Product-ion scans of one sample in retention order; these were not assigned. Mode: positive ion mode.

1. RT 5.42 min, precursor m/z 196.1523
       mz    RA (%)
 196.1544       100
 138.9637        21
 173.9755        21
 153.9530        20
 179.0019        16
 107.0862        15
 155.1268        15
 173.1192        15
 153.9736        14

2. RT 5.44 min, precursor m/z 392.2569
       mz    RA (%)
 392.2562       100
 374.2395        36
 308.2057        35
 359.2040        29
 177.0835        27
 224.1402        24
 352.1903        22
 318.2287        21
 232.0366        19
 216.0416        17
 207.0962        16
 228.1280        15
 224.9994        15
 283.1954        15

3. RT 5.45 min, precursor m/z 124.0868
       mz    RA (%)
 124.0845       100
 124.0354        33
 122.9638        14
 124.2169         2

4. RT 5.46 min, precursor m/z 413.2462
       mz    RA (%)
 413.2443       100
 157.0702        14
 325.2004        14
 264.1934        13
 286.0625        13
 406.2755        12
 209.1166        12
 228.0849        11
 281.1412        10
 177.0909        10
 389.1180        10
 396.2170        10
 370.8820         9
 370.2159         9

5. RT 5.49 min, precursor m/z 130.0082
       mz    RA (%)
 130.0079       100
 102.0131        25
 118.9665        22
  97.0062        20
 111.9681        17
 110.0031         5
  86.0147         5

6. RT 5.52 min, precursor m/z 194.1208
       mz    RA (%)
 194.1180       100
 176.1205        15
 135.9193        14
  90.9731         9

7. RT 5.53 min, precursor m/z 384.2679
       mz    RA (%)
 384.2669       100
 367.2355        11
 315.2044         5
 167.1390         4
 170.0740         4
 330.9633         4
 199.0548         4
 368.1287         3
 368.2476         3
 155.0968         3
 347.2590         3
 363.9646         3
 368.3134         3
 336.1661         3

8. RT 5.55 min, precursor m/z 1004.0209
       mz    RA (%)
 943.9824       100
 228.1205        25
 591.0137        24
 631.9532        22
 954.7648        18
 497.8952        18
 611.7504        18
 450.0963        16
 226.0912        15
 927.0771        14
 439.1812        13
 397.7792        11
 567.3098        11
 944.9847        11

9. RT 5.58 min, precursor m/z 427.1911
       mz    RA (%)
 427.1871       100
 407.1707         5
 241.1729         4
 100.0800         4
 137.0630         3
 109.0997         3
 211.1313         3
 242.1726         3
 425.1963         3
 403.1742         3
 272.8907         3
 282.7887         2
 385.2924         2
 384.2900         2

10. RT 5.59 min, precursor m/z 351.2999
       mz    RA (%)
 351.2998       100
  84.0830        18
 322.2827        17
 154.0796        13
 291.1505        11
 183.1088         8
 304.8682         8
 327.1208         7
 107.9653         7
 226.9042         7
 329.1557         7
 292.8812         7
 323.2748         7
 294.2678         6

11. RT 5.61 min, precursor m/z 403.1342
       mz    RA (%)
 241.1302       100
 229.9422        77
 259.1385        72
 211.9335        71
 380.1190        69
 375.1137        56
 264.2741        35
 114.9666        34
  97.0943        34
 234.9504        31
 113.9734        31
 305.1261        31
 207.0292        29
 339.0881        27

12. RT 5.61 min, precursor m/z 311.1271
       mz    RA (%)
 311.1281       100
 155.0688        29
 265.8638        26
 183.0972        22
 219.8646        19
 174.0473        18
 109.1006        17
 309.1953        15
 296.7433         8

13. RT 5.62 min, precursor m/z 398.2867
       mz    RA (%)
 398.2828       100
  86.0953        38
 396.1830        19
 336.2848        19
 239.1259        18
 189.1386        15
 209.9658        11
 201.9756        11
 288.8152         9
 333.0222         8
 337.2041         8
 378.8503         5

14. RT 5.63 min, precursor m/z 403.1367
       mz    RA (%)
 211.9339       100
 113.9638        93
 229.9430        64
 380.1145        58
 403.1339        47
 193.9186        43
 300.1628        42
 259.1360        39
 340.0861        38
 278.1468        36
 241.1250        35
 375.1018        35
 398.1476        33
 258.1366        31

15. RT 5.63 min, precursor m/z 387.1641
       mz    RA (%)
 341.1306       100
 323.1189        47
 364.1515        41
 342.1326        32
 195.9585        30
 346.1368        30
 154.9343        29
 305.1129        29
 136.9228        19
 172.9397        18
 290.8523        17
 359.1046        17
 157.0835        14
 382.1578        12

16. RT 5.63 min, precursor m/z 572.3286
       mz    RA (%)
 289.1429       100
 120.9557        41
 290.1476        21
 284.2133        11
 205.1240         8
 236.8610         8
 285.1958         8
 291.1740         8
 377.0568         7
 307.1472         6
 511.2738         6
 533.3029         6
 339.1679         5
 267.9039         5

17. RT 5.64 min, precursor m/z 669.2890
       mz    RA (%)
 211.9322       100
 403.1374        90
 398.1352        84
 380.1197        55
 229.9440        46
 193.9199        36
 362.1123        36
 588.2939        32
 234.9475        31
 339.0868        28
 201.0607        28
 283.1549        27
 397.1323        25
 404.1341        24

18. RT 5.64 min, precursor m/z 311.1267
       mz    RA (%)
 311.1279       100
 112.1302        18
 142.9372        17
 195.1458        16
 251.1737        15
 165.0599        14
 149.0952        12
 213.1530        12
 256.1167        10
 155.1794        10
 293.2072         9
 267.1968         9

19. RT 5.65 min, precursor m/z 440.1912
       mz    RA (%)
 440.1945       100
 195.1397        45
 378.1189        42
 187.0255        41
 193.1518        25
 420.1761        22
 420.1543        20
 355.2062        20
 380.1038        20
 312.1295        19
 130.0841        18
 204.0443        15
 422.1850        15
 438.2595        15

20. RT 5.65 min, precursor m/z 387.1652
       mz    RA (%)
 341.1296       100
 323.1117        36
 364.1411        26
 359.1406        24
 154.9335        20
 305.1099        19
 243.1643        18
 259.1534        14
 216.0976        14
 343.1365        12
 136.9218        12
 193.0783        12
 360.1414        12
 225.2311        12

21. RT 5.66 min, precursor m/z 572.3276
       mz    RA (%)
 289.1462       100
 290.1526        15
 330.1674        14
 120.9552        13
 291.1404        10
 347.1956         7
 283.2602         5
 489.9856         5
 551.0894         3
 517.2549         2

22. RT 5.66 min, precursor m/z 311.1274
       mz    RA (%)
 311.1248       100
 142.9373        33
 295.2244        25
 177.1221         9
 301.2608         6
 144.9796         4
 237.1533         2

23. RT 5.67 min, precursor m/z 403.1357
       mz    RA (%)
 113.9666       100
 380.1267        96
 357.1109        49
 211.9479        45
 229.9405        44
 300.1817        43
 234.9557        39
 355.1259        38
 178.0824        38
 241.1282        37
 167.0399        37
 332.2544        37
 155.1703        35
 193.9287        33

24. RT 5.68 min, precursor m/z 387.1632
       mz    RA (%)
 305.1058       100
 341.1286        88
 359.1404        69
 177.9612        38
 136.9249        38
 324.1161        29
 364.1393        29
 343.1381        27
 285.0001        26
 346.0731        24
 384.1909        23
 213.1401        22
 325.1560        22
 364.1659        21

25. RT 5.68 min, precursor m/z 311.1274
       mz    RA (%)
 311.1308       100
  93.0699        21
 268.3028        20
 142.9382        17
 267.2353        15
 165.0891        14
 167.1447        13
  85.1048        12
 293.1996        11
 251.0279        11
 294.2126        11
 277.2241        10
  98.9796         9
 197.1894         7

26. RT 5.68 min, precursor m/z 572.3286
       mz    RA (%)
 289.1405       100
 120.9615        22
 290.1432        21
 274.2762        16
 199.0987        15
 344.9852        14
 405.9839        13
  99.1193        12
 451.0273        12
 226.1024        11
 509.1389        11
 484.0699        11
 330.1815        11
 265.2429        10

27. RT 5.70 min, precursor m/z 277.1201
       mz    RA (%)
 183.1636       100
 234.1272       100
 235.9264        65
 194.1176        51

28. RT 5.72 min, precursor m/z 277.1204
       mz    RA (%)
 222.1196       100
 270.8903        66
 183.1715        59
  95.0854        24

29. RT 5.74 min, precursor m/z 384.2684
       mz    RA (%)
 384.2684       100
 313.1943         6
 172.0424         4
 198.0644         4
 199.0551         4
 239.8695         3
 341.1327         3
 314.1901         3
 353.8427         3
 343.1314         3
 141.0796         3
  97.0880         3
 357.2629         2
 201.0455         2

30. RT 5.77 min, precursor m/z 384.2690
       mz    RA (%)
 384.2682       100
 199.0568        13
 367.2350        13
  97.1020         9
 276.9480         8
 351.0805         8
 382.3129         8
 172.9385         8
 359.0584         7
 323.2100         7
 321.0170         7
 366.1482         7
 367.9849         7
 382.2094         7

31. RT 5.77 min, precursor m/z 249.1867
       mz    RA (%)
 160.1266       100
 118.0792        90
  96.0453        42
 184.9681        38
 206.0590        28
 177.1192        24

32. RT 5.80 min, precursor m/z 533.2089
       mz    RA (%)
 533.2113       100
 297.1994        64
 298.2054        21
 283.1583        18
 207.0955        17
 394.1872        12
 531.2957        12
 223.0897        11
 489.1519        11
 472.1011        11
 361.0488        11
 168.9886        10
 200.8706        10
 475.2320        10

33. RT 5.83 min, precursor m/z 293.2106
       mz    RA (%)
 100.0398       100
 271.2231        85
 235.1743        70
 251.0823        67
 291.1913        50
 235.2548        36

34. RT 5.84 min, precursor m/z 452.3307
       mz    RA (%)
 452.3266       100
 231.2113        18
 140.1385        16
 267.7779        16
  98.0980        15
 358.7987        14
 355.2271        14
 279.1819        13
 165.1264        12
 446.7774        12
 377.2091        11
 354.2304        11
 433.2220        11
 295.1891        10

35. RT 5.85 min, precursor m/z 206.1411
       mz    RA (%)
 206.1415       100
 144.0025        28
 124.0750        17
 190.0983        13
 159.0690         7
 123.1628         6

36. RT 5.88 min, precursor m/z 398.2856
       mz    RA (%)
 396.4006       100
 398.2862        24
 395.3891        20
 379.3905        12
 257.2693        12
 379.3189        11
 324.3163         9
 275.3286         6
 345.1971         6
  86.0923         6
 239.1536         5
 153.0887         5
 381.2908         5
  82.9578         5

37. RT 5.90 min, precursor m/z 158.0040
       mz    RA (%)
 124.9976       100
 116.9740        86
 148.0279        75
 141.1304        70

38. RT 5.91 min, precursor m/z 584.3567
       mz    RA (%)
 131.1180       100
 454.2387        62
 114.0904        51
 241.0537        43
 132.1198        37
 455.2362        36
 214.0073        20
 284.8590        19
 268.0383        18
 549.0340        18
 251.8787        17
 253.1316        17
 286.0595        15
 309.1609        15

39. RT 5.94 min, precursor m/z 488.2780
       mz    RA (%)
 283.1516       100
 177.0885       100
 207.0996        68
 253.1406        36
 359.2042        33
 269.1332        17
 239.1203        16
 209.1149        13
 364.1881        13
 208.1016        12
 285.1672        12
 254.1398        10
 478.2474        10
 283.2012         9

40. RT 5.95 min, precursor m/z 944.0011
       mz    RA (%)
 943.9902       100
 323.1057        27
 579.9969        27
 677.5566        24
 859.9037        23
 895.1270        21
 924.9250        20
 626.9902        18
 865.3682        18
 756.4421        17
 886.9551        16
 451.0241        16
 623.1348        16
 641.1719        15

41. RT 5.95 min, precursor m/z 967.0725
       mz    RA (%)
 922.0104       100
 367.1730        15
 393.2554        10
 830.2508        10
 685.8642        10
 923.0055        10
 899.8448        10
 679.9895        10
 643.2316        10
 963.0645         9
 790.4704         9
 921.9319         9
 433.9427         9
 449.1526         8

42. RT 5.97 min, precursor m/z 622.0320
       mz    RA (%)
 622.0320       100
 367.1500        16
 351.9511        11
 539.9985        11
 393.9652        10
 254.9242         8
 416.9507         8
 487.9402         8
 620.2435         8
 315.0334         7
 274.9399         7
 475.9866         7
  96.9219         7
 619.3019         7

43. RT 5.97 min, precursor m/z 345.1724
       mz    RA (%)
 345.1706       100
  95.0540        27
 176.9536        26
 263.1993        26
 172.9557        23
 301.2167        21
 163.0782        20
 283.2706        19
 224.2119        19
 243.0003        19
 291.2489        18
 175.9558        18
 302.9179        15
 281.8774        13

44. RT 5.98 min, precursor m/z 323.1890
       mz    RA (%)
 136.9890       100
 155.0014        66
 113.1490        20
 321.2378        19
  85.0992        17
 135.1194        17
 177.0848        16
 169.1928        14
 280.9368        14
 165.1584        12
 195.0952        12
 249.2147        11
 230.8641        11
 288.1960        11

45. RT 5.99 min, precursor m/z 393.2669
       mz    RA (%)
 393.2648       100
 177.0862        35
 375.2690        25
 318.7519        20
 149.0246        20
 244.9415        20
 139.0024        18
 102.9833        17
 376.2519        17
  85.0661        15
 256.2599        15
 242.9860        15
 207.1385        14
 283.1656        13

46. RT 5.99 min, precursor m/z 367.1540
       mz    RA (%)
 367.1516       100
 365.1461        38
 365.1009        17
 295.9302        17
 136.9889        16
 321.1425        14
 311.1249        13
 327.1481        13
 308.1726        13
 347.3106        11
 343.1565        10
 178.9579        10
 365.1840         6

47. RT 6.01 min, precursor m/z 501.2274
       mz    RA (%)
 501.2233       100
 333.0379        34
 334.0439        11
 335.0330         5
 253.1366         5
 283.1561         3
 207.0932         3
 177.0915         3
 239.1282         3
 187.0227         3
 315.1838         3
 285.1668         3
 269.1392         2
 479.1105         2

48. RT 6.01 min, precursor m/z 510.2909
       mz    RA (%)
 177.0867       100
 283.1503        93
 207.0993        72
 359.2037        32
 178.0871        14
 208.0992        13
 253.1386        13
 329.1958        10
 360.2021         8
 284.1500         8
 440.2274         7
 301.1580         5
 360.2823         5
 440.7478         5

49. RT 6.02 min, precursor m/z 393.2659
       mz    RA (%)
 393.2689       100
 359.2004        24
 327.1913        22
 331.1887        21
 339.2937        20
 253.1419        18
 120.9951        18
 207.1089        18
 196.1351        17
 320.6594        17
 356.2757        16
 251.2345        15
 259.1648        15
 284.1530        15

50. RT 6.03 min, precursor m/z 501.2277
       mz    RA (%)
 501.2246       100
 333.0375        42
 334.0404         6
 335.0332         5
 187.0233         5
 285.1697         1
 336.0332         1
 333.0988         1
 283.1541         1
 187.1365         1
 186.1200         1

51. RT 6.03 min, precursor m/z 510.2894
       mz    RA (%)
 283.1506       100
 177.0883        57
 207.0977        57
 359.2013        29
 253.1413        29
 284.1563        14
 377.2191         9
 360.2114         8
 178.0900         6
 329.1922         6
 224.1344         6
 208.1051         6
 254.1492         6
 359.1646         5

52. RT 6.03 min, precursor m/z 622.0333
       mz    RA (%)
 622.0294       100
 620.4369        11
 250.9120         8
 230.0679         8
 289.1701         8
 475.9954         7
 365.1355         7
 127.0113         6
 309.2137         6
 277.2405         6
 363.0670         6
 487.3099         6
 540.0344         6
 208.0876         6

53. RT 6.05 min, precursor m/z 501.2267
       mz    RA (%)
 501.2256       100
 333.0350        87
 334.0421        17
 187.0240        13
 383.2600         6
 335.0380         6
 191.0855         6
 332.9836         6
 267.1200         6
 225.1019         5
 339.1465         5
 357.1361         5
 274.0521         5
 163.0715         5

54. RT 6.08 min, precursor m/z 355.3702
       mz    RA (%)
 338.3357       100
 314.1895        32
 313.1788        30
 297.2001        25
 315.1698        25
 193.1266        24
 234.9220        23
 313.2868        21
 159.0145        19
  91.0717        18
 243.1204        18
 221.1251        17
 185.0421        17
 331.3043        16

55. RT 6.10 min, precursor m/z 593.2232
       mz    RA (%)
 593.2162       100
 287.0357        52
 288.0353        25
 574.0948        22
 229.0504        22
 477.8187        19
 233.0630        18
 551.1454        15
 529.2688        13
 335.0863        12
 347.1011        12
 483.0137        11
 538.3372        11
 481.0315        11

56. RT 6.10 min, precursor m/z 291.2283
       mz    RA (%)
 291.2300       100
 289.2127        49
 107.0437        24
 163.0693        18
 275.2192        14
 275.2524        14
 249.9452         9
 205.9193         6
 210.8988         5

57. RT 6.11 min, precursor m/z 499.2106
       mz    RA (%)
 499.2054       100
 331.0197        49
 187.0195        15
 454.2355         9
 333.0300         5
 481.8568         4
 286.0535         4
 463.4019         3
 459.1689         3
 288.0522         3
 209.1216         3
 284.0481         3
 170.1209         3
 197.0791         3

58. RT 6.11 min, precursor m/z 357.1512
       mz    RA (%)
 357.1497       100
 355.3651        52
 355.2851        34
 355.1515        32
 249.1822        30
 274.1687        25
 177.0856        24
 314.2073        24
 297.1900        23
 251.2386        22
 129.1240        22
 298.2110        21
 332.1953        21
 333.2115        20

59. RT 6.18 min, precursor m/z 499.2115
       mz    RA (%)
 499.2098       100
 331.0196        27
 126.9967        11
 187.0222         7
 145.0035         4
 332.0250         2
 301.1383         2
 245.9753         2
 423.7152         2
 443.1526         1
 188.0220         1
 333.0276         1
 295.1852         1
 434.1636         1

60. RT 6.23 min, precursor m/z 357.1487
       mz    RA (%)
 355.2858       100
 283.1478        80
 275.1487        55
 355.2156        51
 127.1116        41
 271.1321        41
 355.3409        36
 105.0402        32
 178.0846        30
 228.0878        30
 298.2635        30
 119.0823        27
 239.1332        26
 211.2028        25

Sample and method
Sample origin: Homo sapiens
Instrument: maXis
Preparation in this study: Saliva extracted with methanol-water (4:1); reverse-phase C18 LC-MS/MS, positive electrospray ionisation, maXis QTOF; features processed with MZmine2 and GNPS.
Material: saliva
Clinical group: healthy, caries free
Extract: methanol-water (4:1)
Method: C18 reverse phase, ESI positive, maXis
Dentition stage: Mixed
Project: Children Saliva
Keywords: Saliva Childhood Caries Health
Accession: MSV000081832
